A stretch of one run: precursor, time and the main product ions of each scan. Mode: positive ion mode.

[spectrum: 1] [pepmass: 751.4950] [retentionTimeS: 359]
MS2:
[102.0560,0.02]
[172.1231,0.01]
[178.0108,0.01]
[198.1249,0.01]
[227.1151,0.02]
[231.1038,0.01]
[275.1037,0.01]
[336.9665,0.01]
[383.1685,0.02]
[383.2343,0.01]
[440.3238,0.01]
[490.2174,0.01]
[490.2555,0.01]
[506.5667,0.01]
[525.7836,0.01]
[536.2673,0.01]
[551.2952,0.01]
[598.2458,0.01]
[620.4330,0.01]
[722.5126,0.01]
[737.4301,0.01]
[751.4968,1.00]
END

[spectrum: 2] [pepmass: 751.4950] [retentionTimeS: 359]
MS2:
[102.0562,0.02]
[104.1062,0.01]
[128.0808,0.01]
[136.0776,0.03]
[170.1023,0.01]
[200.0777,0.01]
[241.1768,0.01]
[268.2859,0.01]
[292.1404,0.02]
[324.3337,0.01]
[347.1614,0.01]
[446.8236,0.01]
[474.3797,0.01]
[483.2939,0.01]
[507.2309,0.01]
[507.2800,0.01]
[540.2693,0.02]
[551.2949,0.01]
[551.3374,0.02]
[607.4128,0.01]
[664.3997,0.01]
[751.4971,1.00]
END

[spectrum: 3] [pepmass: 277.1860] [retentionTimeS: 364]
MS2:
[67.0539,0.19]
[77.0479,0.16]
[127.0581,0.19]
[132.9090,0.53]
[133.9175,0.87]
[134.9125,0.11]
[149.9120,0.27]
[150.9129,0.17]
[151.9091,0.11]
[151.9293,0.35]
[159.0846,0.13]
[163.0814,0.11]
[167.9206,0.21]
[171.0427,0.14]
[179.1100,1.00]
[190.1349,0.12]
[195.9185,0.21]
[198.9370,0.14]
[219.1487,0.27]
[219.9124,0.12]
[235.1783,0.68]
[236.1871,0.11]
END

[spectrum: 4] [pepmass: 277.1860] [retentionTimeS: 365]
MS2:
[55.9380,0.11]
[95.0545,0.19]
[107.0555,0.13]
[116.0622,0.15]
[129.0757,0.11]
[131.0900,0.25]
[132.9084,0.68]
[133.9156,0.74]
[149.9124,0.58]
[150.9180,0.11]
[151.9253,0.12]
[152.9192,0.28]
[159.0825,0.12]
[163.0823,0.11]
[167.9222,0.45]
[179.1130,0.88]
[204.2044,0.12]
[217.1664,0.16]
[219.1386,0.13]
[220.1558,0.13]
[235.1767,1.00]
[236.1770,0.28]
END

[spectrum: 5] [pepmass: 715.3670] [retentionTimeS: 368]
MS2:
[97.0268,0.18]
[109.0338,0.10]
[155.0922,0.06]
[255.0951,0.21]
[273.0916,0.07]
[274.0997,0.08]
[307.1219,0.08]
[325.1357,0.28]
[395.2181,0.26]
[412.1877,0.06]
[415.2566,0.06]
[427.6669,0.06]
[448.0272,0.09]
[483.2684,1.00]
[484.2817,0.13]
[484.6740,0.11]
[558.2580,0.07]
[607.7122,0.09]
[627.3105,0.18]
[629.5507,0.06]
[663.3278,0.18]
[715.3705,0.85]
END

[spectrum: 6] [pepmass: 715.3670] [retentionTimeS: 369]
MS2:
[97.0377,0.05]
[139.0796,0.07]
[139.9058,0.06]
[168.0789,0.07]
[209.1061,0.10]
[254.9709,0.04]
[255.0845,0.16]
[256.0983,0.08]
[282.0920,0.04]
[305.9971,0.05]
[314.2037,0.04]
[322.0666,0.06]
[355.2065,0.04]
[365.2048,0.10]
[373.2229,0.05]
[391.8365,0.05]
[395.2172,0.19]
[483.2714,1.00]
[484.2753,0.13]
[557.2296,0.07]
[627.3513,0.06]
[681.5280,0.05]
END

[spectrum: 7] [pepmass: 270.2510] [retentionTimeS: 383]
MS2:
[67.0582,0.07]
[70.0690,0.06]
[71.0716,0.06]
[81.0766,0.06]
[88.0793,1.00]
[89.0821,0.05]
[90.0911,0.05]
[91.0598,0.05]
[109.0952,0.06]
[149.9280,0.05]
[159.0782,0.05]
[165.0597,0.39]
[169.1063,0.08]
[182.0897,0.08]
[193.9097,0.05]
[195.1142,0.05]
[201.1684,0.05]
[228.2360,0.07]
[259.1982,0.05]
END

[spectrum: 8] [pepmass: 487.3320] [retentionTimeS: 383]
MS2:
[124.0907,0.06]
[129.0742,0.03]
[137.0609,0.04]
[148.0848,0.03]
[164.1499,0.02]
[186.1304,0.02]
[198.8206,0.02]
[238.2264,0.10]
[243.9971,0.02]
[287.1511,0.11]
[289.9730,0.03]
[317.1232,0.02]
[322.8064,0.02]
[325.2333,0.02]
[368.4316,0.03]
[393.2707,0.06]
[400.7939,0.03]
[416.8331,0.03]
[417.8176,0.02]
[422.9164,0.06]
[445.8203,0.03]
[487.3332,1.00]
END

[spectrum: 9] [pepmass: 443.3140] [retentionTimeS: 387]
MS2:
[95.0855,0.98]
[99.0556,0.42]
[108.0580,0.39]
[124.0506,0.58]
[129.0730,0.63]
[131.0946,0.60]
[142.0929,0.60]
[143.0972,0.89]
[161.0496,0.41]
[172.1264,0.52]
[184.1191,0.45]
[197.1276,0.41]
[197.1448,1.00]
[235.0136,0.82]
[248.1820,0.42]
[249.1335,0.39]
[261.1376,0.76]
[262.1411,1.00]
[276.1865,0.45]
[305.2381,0.59]
[311.1846,0.43]
[347.8333,0.67]
END

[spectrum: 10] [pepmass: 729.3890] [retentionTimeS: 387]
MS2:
[95.0907,0.07]
[172.9024,0.03]
[237.0696,0.09]
[255.0879,0.15]
[273.0929,0.09]
[303.1608,0.12]
[325.1456,0.13]
[327.1371,0.07]
[387.0660,0.04]
[409.2316,0.22]
[414.1543,0.03]
[487.7485,0.03]
[497.2847,0.60]
[498.2874,0.26]
[498.3923,0.11]
[538.9949,0.03]
[557.2355,0.04]
[590.3515,0.03]
[601.8750,0.03]
[642.3790,0.04]
[724.0960,0.04]
[729.3833,1.00]
END

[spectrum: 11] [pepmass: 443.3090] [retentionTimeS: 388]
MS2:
[81.0685,0.08]
[84.0548,0.08]
[91.0601,0.19]
[93.0651,0.16]
[98.9888,0.10]
[131.0885,0.23]
[146.1116,0.10]
[157.1079,0.14]
[159.0558,0.13]
[171.1253,0.10]
[195.1265,0.23]
[197.1396,0.12]
[199.8665,0.09]
[209.1343,0.14]
[231.1240,0.11]
[233.1187,0.09]
[233.1434,0.16]
[276.9023,0.09]
[277.2093,0.12]
[287.1839,0.09]
[288.1779,0.12]
[443.3143,1.00]
END

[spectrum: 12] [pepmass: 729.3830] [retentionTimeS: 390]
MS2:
[167.0385,0.19]
[273.1037,0.07]
[325.1264,0.05]
[409.2308,0.05]
[479.2735,0.06]
[497.2833,1.00]
[498.2831,0.15]
[557.2514,0.07]
END
